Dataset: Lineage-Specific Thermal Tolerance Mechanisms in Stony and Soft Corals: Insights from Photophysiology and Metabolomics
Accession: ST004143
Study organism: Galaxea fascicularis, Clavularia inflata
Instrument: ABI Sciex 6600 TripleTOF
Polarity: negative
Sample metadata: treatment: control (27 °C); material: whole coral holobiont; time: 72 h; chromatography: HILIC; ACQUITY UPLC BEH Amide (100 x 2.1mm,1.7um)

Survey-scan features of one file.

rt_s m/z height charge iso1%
371 1047.869 1.6e6 - -
371 845.465 1.6e6 - -
371 922.409 1.6e6 - -
371 951.430 1.5e6 2 117
371 822.864 1.5e6 - -
371 819.401 1.5e6 - -
371 965.865 1.5e6 - -
371 710.481 1.5e6 - -
371 436.019 1.5e6 - -
371 910.428 1.4e6 2 106
371 660.455 1.4e6 - -
371 898.448 1.4e6 - -
371 672.435 1.4e6 - -
371 1006.865 1.3e6 - -
371 881.408 1.3e6 - -
371 913.387 1.3e6 - -
371 1100.850 1.2e6 - -
371 977.846 1.2e6 - -
371 714.952 1.2e6 - -
371 1051.833 1.2e6 - -
371 557.979 1.1e6 - -
371 936.843 1.1e6 - -
371 1044.913 1.1e6 - -
371 934.391 1.1e6 2 76
371 1011.926 1.1e6 - -
371 167.007 1.1e6 - -
371 901.405 1.1e6 - -
371 331.000 1.1e6 - -
371 374.005 1.1e6 - -
371 975.391 1.1e6 2 110
371 981.810 1.1e6 - -
371 589.931 1.0e6 - -
371 1130.965 1.0e6 - -
371 1040.356 1.0e6 - -
371 1085.915 1.0e6 - -
371 1063.815 1.0e6 - -
371 872.384 1.0e6 - -
371 1076.889 1.0e6 - -
371 969.831 9.9e5 - -
371 1162.857 9.8e5 - -
371 1128.779 9.7e5 - -
371 1075.795 9.6e5 - -
371 82.112 9.3e5 - -
371 895.843 9.3e5 - -
371 1069.375 9.1e5 - -
371 94.981 9.0e5 - -
371 942.406 9.0e5 - -
371 987.372 9.0e5 - -
371 1067.012 9.0e5 - -
371 905.368 8.9e5 - -
371 687.879 8.6e5 - -
371 70.338 8.2e5 - -
371 534.016 8.2e5 - -
371 707.876 8.0e5 - -
371 195.039 7.9e5 - -
371 75.663 7.9e5 - -
371 116.972 6.8e5 - -
371 1172.976 6.8e5 - -
371 77.444 6.7e5 - -
372 373.010 4.8e6 - -
372 826.914 2.7e6 - -
372 736.896 2.4e6 - -
372 396.972 2.1e6 - -
372 728.880 2.1e6 - -
372 675.899 2.0e6 - -
372 557.953 1.8e6 - -
372 863.865 1.6e6 - -
372 789.878 1.6e6 - -
372 272.013 1.2e6 - -
372 1096.886 1.2e6 1 101
372 185.018 1.1e6 - -
372 601.911 1.1e6 - -
372 689.476 1.1e6 - -
372 783.460 1.0e6 - -
372 1003.911 1.0e6 2 83
372 758.403 9.8e5 - -
372 1145.818 9.5e5 - -
372 232.966 8.3e5 - -
372 81.991 7.0e5 - -
373 314.969 1.1e6 - -
373 854.841 7.9e5 - -
373 475.975 7.4e5 - -
373 365.032 1.9e6 - -
373 552.999 1.1e6 - -
373 392.938 9.1e5 - -
373 144.032 8.0e5 - -
374 162.960 8.5e5 - -
374 100.986 8.0e5 - -
375 283.029 1.8e6 - -
375 367.112 1.3e6 - -
375 301.141 9.1e5 - -
376 99.020 9.0e6 - -
376 236.114 3.2e6 1 9
376 310.151 1.4e6 - -
377 145.062 1.5e6 - -
377 115.040 1.0e6 - -
378 91.030 7.6e6 - -
380 99.020 9.1e6 - -
380 242.080 4.2e6 1 7
380 74.025 1.3e6 - -
380 316.117 1.2e6 - -
380 171.007 6.8e5 - -
381 103.004 1.0e6 - -
382 267.072 6.8e6 1 10
382 168.028 4.2e6 1 7
382 128.035 3.2e6 - -
382 102.056 2.5e6 - -
382 250.031 2.3e6 - -
382 332.034 9.9e5 - -
382 172.063 7.3e5 - -
382 414.037 7.1e5 - -
383 99.020 9.1e6 - -
384 149.995 6.9e6 - -
384 82.041 4.6e6 - -
385 87.020 5.7e6 1 3
385 128.968 1.1e6 - -
385 280.104 8.4e5 - -
386 87.009 2.8e6 - -
386 193.035 8.9e5 - -
386 367.105 8.3e5 - -
387 205.000 1.7e6 - -
387 118.005 1.2e6 - -
387 125.024 7.3e5 - -
388 99.020 9.4e6 - -
388 104.035 1.8e6 - -
388 159.030 1.4e6 - -
388 109.004 1.3e6 - -
388 129.019 9.5e5 - -
388 144.067 8.5e5 - -
388 131.046 8.1e5 - -
388 182.047 7.3e5 - -
388 175.025 6.5e5 - -
389 161.046 8.8e6 1 7
389 177.041 4.2e6 1 8
389 87.009 3.1e6 - -
389 359.119 2.2e6 1 12
389 278.981 2.2e6 1 15
389 222.062 1.5e6 - -
389 215.033 1.0e6 - -
389 101.024 9.4e5 - -
390 195.051 9.7e5 - -
391 273.038 4.3e6 - -
391 341.109 7.5e5 - -
391 132.030 7.5e5 - -
391 167.036 7.3e5 - -
393 82.041 4.4e6 - -
393 236.990 8.8e5 - -
395 85.006 9.1e5 - -
395 82.030 3.0e6 - -
396 159.894 6.5e5 - -
396 93.009 4.9e6 - -
396 240.871 4.4e6 - -
396 237.871 2.9e6 - -
396 234.872 2.5e6 - -
396 242.873 1.8e6 - -
396 236.870 1.7e6 - -
396 162.894 9.4e5 - -
396 503.162 8.1e5 - -
397 238.870 3.0e6 - -
397 239.871 1.8e6 - -
397 447.035 1.5e6 - -
397 272.883 1.2e6 - -
397 165.019 1.1e6 - -
398 463.012 7.5e5 - -
399 163.025 1.9e6 - -
400 87.020 5.4e6 - -
400 82.030 2.9e6 - -
400 154.947 1.8e6 - -
401 112.015 3.5e6 - -
402 82.041 4.6e6 - -
402 172.958 3.4e6 - -
402 381.009 7.4e5 - -
402 359.015 9.0e5 1 24
403 749.236 1.7e6 1 27
403 613.008 6.5e5 - -
404 136.052 7.4e5 - -
404 82.030 3.0e6 - -
405 116.929 1.0e7 - -
405 282.948 1.2e6 - -
405 117.929 1.1e6 - -
406 195.906 2.8e6 - -
406 200.945 1.9e6 - -
406 260.954 1.3e6 - -
406 98.955 1.1e6 - -
406 196.904 9.6e5 - -
406 192.911 9.2e5 - -
406 276.931 7.2e5 - -
406 87.020 5.5e6 - -
406 126.971 3.3e6 - -
406 109.041 2.1e6 - -
406 73.041 9.3e5 - -
407 82.041 4.8e6 - -
407 336.846 1.3e6 - -
408 259.839 8.5e6 - -
408 314.864 6.1e6 - -
408 236.884 5.4e6 - -
408 336.859 5.0e6 - -
408 456.810 4.6e6 - -
408 434.814 4.2e6 - -
408 179.883 3.2e6 - -
